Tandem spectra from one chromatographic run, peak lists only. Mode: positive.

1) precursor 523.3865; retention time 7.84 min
vs (>50%): 521.2128
s (15-50%): 517.8824 / 521.3486
m (4-15%): 105.0345 / 109.1002 / 111.0747 / 123.0414 / 133.0876 / 141.1558 / 147.0963 / 155.1053 / 156.0043 / 177.1051 / 178.1201 / 199.1272 / 221.1337 / 223.1817 / 227.1265 / 243.1580 / 246.1447 / 257.2422 / 265.1588 / 267.1587 / 274.1680 / 287.1806 / 329.3369 / 346.2798 / 384.2335 / 392.7405 / 393.2373 / 393.2728 / 397.2421 / 485.3651 / 507.4231 / 509.3751 / 518.3806

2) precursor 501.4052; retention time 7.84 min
vs (>50%): 227.1272 / 483.3690
s (15-50%): 133.0864 / 177.0885 / 195.1245 / 228.1321 / 245.1404 / 313.2754 / 314.2774 / 405.3555 / 422.3873 / 484.3731
m (4-15%): 97.0658 / 107.0864 / 108.0841 / 118.0754 / 177.1111 / 184.9885 / 199.1289 / 207.0991 / 222.1316 / 230.0563 / 231.1209 / 243.1594 / 247.1470 / 302.0305 / 362.7117 / 377.2046 / 399.4911 / 406.3576 / 423.3663 / 471.8208 / 485.3797 / 496.3544 / 499.2866 / 499.3666

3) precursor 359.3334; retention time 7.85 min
vs (>50%): 163.0748
s (15-50%): 105.0321 / 341.3060
m (4-15%): 97.1000 / 106.0680 / 109.0992 / 123.1122 / 133.0233 / 142.1236 / 151.0962 / 151.1581 / 164.0772 / 165.0822 / 167.1039 / 231.0495 / 247.0564 / 249.2581 / 267.2646 / 268.2750 / 285.2810 / 287.2716 / 290.3293 / 341.1637 / 342.3116 / 357.2835

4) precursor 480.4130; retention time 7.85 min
vs (>50%): 133.0829 / 227.1331 / 239.1527 / 383.3133 / 399.2803 / 435.3703 / 436.3696 / 463.2691
s (15-50%): 97.0991 / 111.0842 / 125.0954 / 127.1125 / 141.1653 / 151.1507 / 158.0922 / 174.0232 / 177.1159 / 189.1175 / 198.2238 / 227.1076 / 250.1881 / 257.2499 / 293.1750 / 310.1593 / 329.3189 / 330.1890 / 369.3186 / 384.3236 / 413.3910 / 439.3223 / 440.2128 / 463.3602 / 463.3993 / 478.3209

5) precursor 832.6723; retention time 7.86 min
vs (>50%): 815.6050 / 816.6015
s (15-50%): 133.0867 / 177.1119 / 221.1408 / 227.1300 / 309.1911 / 313.3158 / 357.3371 / 358.3353 / 441.2811 / 463.2761 / 523.3617 / 547.3658 / 817.6247
m (4-15%): 111.1153 / 139.0051 / 161.1238 / 173.0829 / 233.1150 / 265.1631 / 283.1516 / 283.1751 / 311.2630 / 427.3147 / 445.3038 / 445.3877 / 486.2539 / 487.3988 / 489.1517 / 529.3160 / 592.3591 / 673.5584 / 829.0582 / 830.5632 / 830.6289

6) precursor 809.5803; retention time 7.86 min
vs (>50%): 177.0960 / 233.1727 / 277.1353 / 368.7303 / 485.2512 / 591.3966 / 681.4086 / 807.5747
s (15-50%): 105.0344 / 107.0839 / 116.0854 / 139.0496 / 153.0263 / 153.0927 / 213.1016 / 223.1341 / 271.2065 / 293.7130 / 323.1495 / 324.3216 / 401.3051 / 419.3300 / 421.3100 / 450.3062 / 463.2744 / 550.3794 / 610.4620 / 706.4681 / 750.3557 / 807.4770 / 807.6550 / 808.0111

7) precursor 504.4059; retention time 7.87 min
vs (>50%): 495.8679 / 498.3448
s (15-50%): 177.1070 / 362.2218 / 370.7419 / 405.3566 / 427.3373 / 496.3701 / 496.8700 / 498.8463 / 502.3782
m (4-15%): 89.0376 / 97.1018 / 113.0995 / 133.0882 / 139.1199 / 141.1156 / 155.0992 / 195.1732 / 196.1243 / 201.1483 / 203.0476 / 243.1624 / 339.3250 / 371.2296 / 378.6689 / 406.3835 / 422.3776 / 430.2871 / 464.8505 / 483.3536 / 484.8038 / 497.3677 / 499.3482 / 501.3275 / 502.3385

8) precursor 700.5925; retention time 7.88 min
vs (>50%): 683.5276 / 684.5305
s (15-50%): 133.0853 / 177.0907 / 177.1114 / 221.1375 / 227.1251 / 313.3043 / 337.1051 / 341.3471 / 353.2175 / 377.1887 / 411.2042 / 429.2183 / 577.2865 / 603.4415 / 685.5277 / 697.5486 / 698.4850
m (4-15%): 109.0723 / 125.1275 / 167.1423 / 205.1466 / 227.1722 / 289.9871 / 309.1923 / 311.1368 / 311.2958 / 323.8539 / 338.8503 / 357.3361 / 459.2849 / 511.3755 / 549.7825 / 578.8544 / 697.3977

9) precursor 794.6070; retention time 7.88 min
vs (>50%): 790.6154 / 791.6214
s (15-50%): 127.1550 / 133.0877 / 135.0418 / 135.0883 / 142.9353 / 143.0969 / 152.1397 / 159.1438 / 164.1129 / 195.0205 / 199.1344 / 228.1994 / 240.1552 / 251.2362 / 274.2073 / 280.1920 / 293.1544 / 327.1791 / 346.3240 / 350.7148 / 351.2139 / 361.3308 / 377.2002 / 405.2857 / 415.2362 / 485.2542 / 495.3138 / 535.3710 / 599.2843 / 695.5089 / 776.6025 / 791.4968 / 792.4828 / 792.5533

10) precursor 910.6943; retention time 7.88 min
vs (>50%): 485.2522 / 906.7056
s (15-50%): 111.0370 / 141.0872 / 164.1154 / 173.1535 / 177.0930 / 182.1519 / 227.1944 / 234.0904 / 241.1051 / 270.9807 / 274.1810 / 284.1763 / 365.1351 / 378.3534 / 383.3185 / 437.2102 / 448.3002 / 455.3777 / 458.3136 / 505.3285 / 543.3404 / 749.5325 / 895.5784 / 899.6288 / 907.6149 / 907.6917 / 908.5895 / 908.6986
m (4-15%): 195.9990 / 289.2326 / 361.3293 / 513.3281 / 600.4042 / 625.2925

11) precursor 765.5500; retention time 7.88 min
vs (>50%): 763.5004 / 763.5565
s (15-50%): 107.0860 / 115.0787 / 199.0923 / 199.1264 / 231.0645 / 233.1454 / 274.1744 / 277.2214 / 282.1322 / 293.1749 / 297.2741 / 309.2809 / 310.3207 / 323.2781 / 347.1681 / 351.7656 / 357.7683 / 361.3346 / 365.1343 / 373.1913 / 387.2360 / 398.2442 / 417.3293 / 457.8089 / 485.2571 / 485.3118 / 492.3139 / 514.2479 / 543.3368 / 619.3755 / 713.1103 / 750.4755 / 752.5847 / 763.2029

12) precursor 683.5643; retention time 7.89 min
vs (>50%): 133.0856 / 177.1119 / 313.3091 / 459.2761
s (15-50%): 117.0908 / 131.0707 / 161.1155 / 221.1393 / 223.1550 / 227.1255 / 239.1488 / 243.1624 / 255.2365 / 265.1662 / 269.2799 / 309.1851 / 314.3121 / 337.0992 / 353.2219 / 357.3392 / 358.3445 / 371.2251 / 397.2374 / 436.7739 / 552.4477 / 674.4412 / 680.4676 / 681.4643
m (4-15%): 146.0925 / 155.1781 / 168.1025 / 178.1157 / 222.1345 / 366.2225 / 387.2361 / 678.9354

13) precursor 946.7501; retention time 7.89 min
vs (>50%): 133.0862 / 485.2515 / 486.2527
s (15-50%): 138.0854 / 138.9957 / 177.1106 / 199.0082 / 205.1096 / 227.1974 / 228.2144 / 247.1219 / 257.2371 / 268.1278 / 274.2667 / 300.1950 / 310.1592 / 311.2877 / 314.2094 / 361.3329 / 362.3520 / 364.2581 / 366.2682 / 378.3402 / 383.3135 / 394.1405 / 463.3044 / 483.4348 / 487.2558 / 537.3649 / 573.3857 / 575.3154 / 847.5624 / 929.6736 / 930.6777 / 943.5782 / 943.9962

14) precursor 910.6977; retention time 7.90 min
vs (>50%): 907.6327 / 908.6368
s (15-50%): 227.2014 / 378.3567 / 458.3112 / 485.2551 / 906.6995 / 908.6990
m (4-15%): 135.0996 / 173.1535 / 174.1569 / 204.1483 / 208.1189 / 215.0885 / 226.1587 / 227.0416 / 254.1407 / 255.1432 / 313.1390 / 344.2147 / 363.3480 / 383.3176 / 384.3079 / 433.2823 / 447.3158 / 450.3653 / 455.2814 / 472.7453 / 486.2520 / 554.2716 / 611.3368 / 764.4999 / 905.6948 / 908.0867 / 908.8442 / 909.0815

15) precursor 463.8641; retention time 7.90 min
vs (>50%): 383.3117
s (15-50%): 384.3179
m (4-15%): 115.1129 / 173.1524 / 243.1783 / 301.7161 / 385.3291 / 454.8165 / 455.3289 / 455.8297

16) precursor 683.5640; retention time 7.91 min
vs (>50%): 133.0863 / 177.1108
s (15-50%): 221.1381 / 265.1623 / 269.2822 / 309.1919 / 313.3094 / 357.3365 / 358.3370 / 459.2810 / 668.5099
m (4-15%): 97.1003 / 117.0917 / 155.1798 / 179.1299 / 222.1385 / 227.1293 / 243.1842 / 283.1750 / 353.2216 / 371.2323 / 385.2264 / 385.3695 / 397.2466 / 400.8315 / 401.3699 / 402.3574 / 464.3750 / 507.4267 / 595.4818 / 603.4509 / 604.4617 / 639.5107 / 640.5010 / 680.4581 / 681.4418

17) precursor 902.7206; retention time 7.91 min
vs (>50%): 173.1535 / 885.6561 / 886.6482 / 887.6674
s (15-50%): 95.0859 / 97.1030 / 111.0433 / 115.1107 / 117.0920 / 120.0408 / 123.0404 / 125.0586 / 133.0879 / 177.0894 / 189.1106 / 207.0133 / 217.1824 / 223.1521 / 231.1953 / 249.2072 / 273.1977 / 289.2386 / 333.1362 / 353.2228 / 377.1935 / 379.3735 / 383.3109 / 383.3481 / 407.3067 / 421.2784 / 463.3582 / 465.2537 / 485.2490 / 697.8392 / 888.6794 / 900.6239

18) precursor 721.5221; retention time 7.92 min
vs (>50%): 105.0355 / 123.0469 / 171.1346 / 177.0940 / 195.0234 / 228.2025 / 317.2370 / 357.2234 / 378.1992 / 391.2016 / 421.2458 / 604.3814 / 701.3572 / 718.4724 / 719.1920 / 719.4616 / 719.5227 / 719.5972
s (15-50%): 111.0451 / 154.1228 / 171.1049 / 175.0713 / 178.0936 / 223.1610 / 224.1392 / 235.1290 / 245.0853 / 252.1542 / 304.1557 / 456.3554 / 464.2679 / 483.3674 / 583.8737 / 621.4756 / 663.5192 / 677.4487

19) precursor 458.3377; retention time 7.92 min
vs (>50%): 361.3312
s (15-50%): 151.0953 / 362.3358
m (4-15%): 133.0863 / 299.3002 / 363.3333 / 455.3314 / 456.3378

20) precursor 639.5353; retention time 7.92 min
vs (>50%): 133.0851 / 177.1125 / 313.3102 / 357.3347
s (15-50%): 131.0704 / 134.0913 / 141.1619 / 148.1253 / 161.1196 / 175.0961 / 221.1387 / 265.1648 / 266.1728 / 269.2868 / 283.1217 / 283.1722 / 309.1913 / 314.3154 / 353.2127 / 358.3382 / 398.3317 / 415.2548 / 416.2640 / 419.3708 / 551.4465 / 596.4784 / 636.4235 / 637.4053
m (4-15%): 111.1187 / 149.0948 / 178.1069 / 272.1472 / 445.3838 / 594.4323 / 595.4751 / 621.2972

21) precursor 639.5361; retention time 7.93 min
vs (>50%): 133.0857 / 177.1120
s (15-50%): 221.1372 / 269.2852 / 313.3117 / 357.3372 / 415.2534 / 595.4768
m (4-15%): 111.1167 / 131.0700 / 134.0875 / 141.1110 / 161.1177 / 169.1955 / 178.1151 / 183.2082 / 210.1114 / 222.1414 / 223.1493 / 225.2545 / 265.1639 / 266.1664 / 267.1776 / 283.1742 / 309.1879 / 314.3129 / 327.2014 / 354.2232 / 358.3428 / 371.2245 / 397.2403 / 416.2565 / 420.3757 / 469.3597 / 637.3926 / 637.4326

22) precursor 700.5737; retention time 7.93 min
vs (>50%): 337.1035 / 683.5300 / 684.5316
s (15-50%): 105.0325 / 117.0881 / 133.0859 / 173.1327 / 177.0914 / 177.1130 / 221.1354 / 225.2569 / 313.3121 / 357.3357 / 385.2360 / 459.2676 / 542.4380 / 686.5566
m (4-15%): 166.0903 / 178.1176 / 205.1525 / 207.0219 / 223.2413 / 225.0659 / 227.1271 / 265.1575 / 289.1618 / 302.0479 / 327.2025 / 335.1255 / 377.1845 / 431.2178 / 483.3741 / 527.3912 / 685.5419 / 694.1103 / 698.5028

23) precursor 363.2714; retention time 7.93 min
vs (>50%): 149.0235
s (15-50%): 133.0853 / 150.0254 / 151.0996 / 163.0760 / 164.0757 / 167.0334
m (4-15%): 93.0324 / 98.9830 / 105.0365 / 106.0361 / 107.0840 / 121.0222 / 163.1543 / 211.2542 / 217.0760 / 219.2137 / 247.1283 / 249.1735 / 265.1450 / 345.2892 / 361.2254

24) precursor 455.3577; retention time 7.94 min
vs (>50%): 361.3320
s (15-50%): 151.0954 / 362.3342 / 413.2619
m (4-15%): 95.0840 / 109.1035 / 113.1356 / 133.0826 / 145.0994 / 163.1416 / 175.0139 / 175.1345 / 177.1081 / 181.0403 / 184.1512 / 187.1282 / 198.1455 / 212.0930 / 223.1254 / 255.1466 / 267.1425 / 288.1823 / 297.2607 / 299.2921 / 300.3124 / 350.2573 / 361.2480 / 364.3191 / 373.2953 / 378.3520 / 388.2738 / 407.3500 / 413.1806 / 439.3441 / 439.3750 / 439.4250

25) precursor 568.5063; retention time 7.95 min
vs (>50%): 551.4520
s (15-50%): 327.1995 / 357.3371 / 552.4532
m (4-15%): 117.0914 / 133.0872 / 177.1121 / 221.1381 / 225.2567 / 239.1489 / 283.1742 / 313.3083 / 507.4129 / 553.4533

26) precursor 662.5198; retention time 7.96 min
vs (>50%): 227.1275 / 262.2004
s (15-50%): 95.0830 / 97.1030 / 117.0773 / 125.0974 / 151.0970 / 153.0412 / 175.1353 / 199.0963 / 213.1135 / 221.1413 / 233.1722 / 233.1973 / 245.1322 / 251.1571 / 265.1964 / 283.2055 / 285.2703 / 291.2193 / 329.2158 / 369.1820 / 387.2027 / 388.2073 / 388.2817 / 455.3388 / 483.3712 / 484.3846 / 488.4930 / 516.8126 / 524.3835 / 625.4258 / 627.4303 / 644.4432 / 648.9842 / 659.5416

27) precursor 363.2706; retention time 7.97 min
vs (>50%): 149.0234
s (15-50%): 150.0257 / 163.0762 / 164.0800
m (4-15%): 99.1165 / 105.0332 / 106.0353 / 106.0537 / 117.0666 / 121.0307 / 126.9714 / 128.0647 / 133.1036 / 151.0299 / 151.0970 / 157.1039 / 167.0313 / 168.0434 / 211.1444 / 237.0567 / 243.0987 / 247.1324 / 257.2150 / 265.1457 / 325.1974

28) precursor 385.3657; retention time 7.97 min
vs (>50%): 367.3358
s (15-50%): 118.0851 / 119.0860 / 129.0676 / 159.1183 / 207.2114 / 368.3380 / 383.3313
m (4-15%): 103.0512 / 105.0699 / 111.1199 / 131.0862 / 155.0845 / 160.1161 / 161.1306 / 163.1136 / 171.1173 / 177.1247 / 178.1362 / 193.1936 / 199.1495 / 213.1663 / 219.1667 / 233.2276 / 241.1916 / 245.2256 / 247.2422 / 248.2329 / 255.2137 / 257.2246 / 267.2693 / 273.2570 / 325.2812 / 338.3357 / 367.4033 / 369.3476

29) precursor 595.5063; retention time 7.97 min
vs (>50%): 133.0849 / 178.1166 / 313.3094 / 357.3345 / 371.2281
s (15-50%): 111.1146 / 117.0924 / 121.1030 / 123.9429 / 145.1210 / 161.0811 / 177.1114 / 183.1033 / 206.1104 / 221.1395 / 222.1418 / 233.0546 / 233.0789 / 234.0846 / 264.2357 / 283.1792 / 283.2634 / 285.1662 / 310.3451 / 314.3190 / 327.1972 / 358.3304 / 372.2360 / 377.1967 / 515.4012 / 532.2572 / 543.2251 / 551.4424 / 552.4503 / 553.3083 / 570.7756

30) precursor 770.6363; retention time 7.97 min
vs (>50%): 753.5704 / 754.5787
s (15-50%): 97.1069 / 111.1209 / 117.0945 / 121.1019 / 133.0860 / 157.1239 / 166.1262 / 177.1133 / 209.0091 / 221.1379 / 223.1420 / 251.0475 / 256.2339 / 265.1625 / 312.1023 / 339.3260 / 401.2816 / 475.1783 / 550.8091 / 553.3551 / 559.4470 / 768.5422
m (4-15%): 183.0279 / 185.1346 / 201.1277 / 208.1449 / 233.1456 / 310.2785 / 397.2256 / 421.2746 / 471.2901 / 484.1917 / 504.3001 / 665.5415

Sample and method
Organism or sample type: Homo sapiens
Instrument: maXis
Material: skin swab
Project: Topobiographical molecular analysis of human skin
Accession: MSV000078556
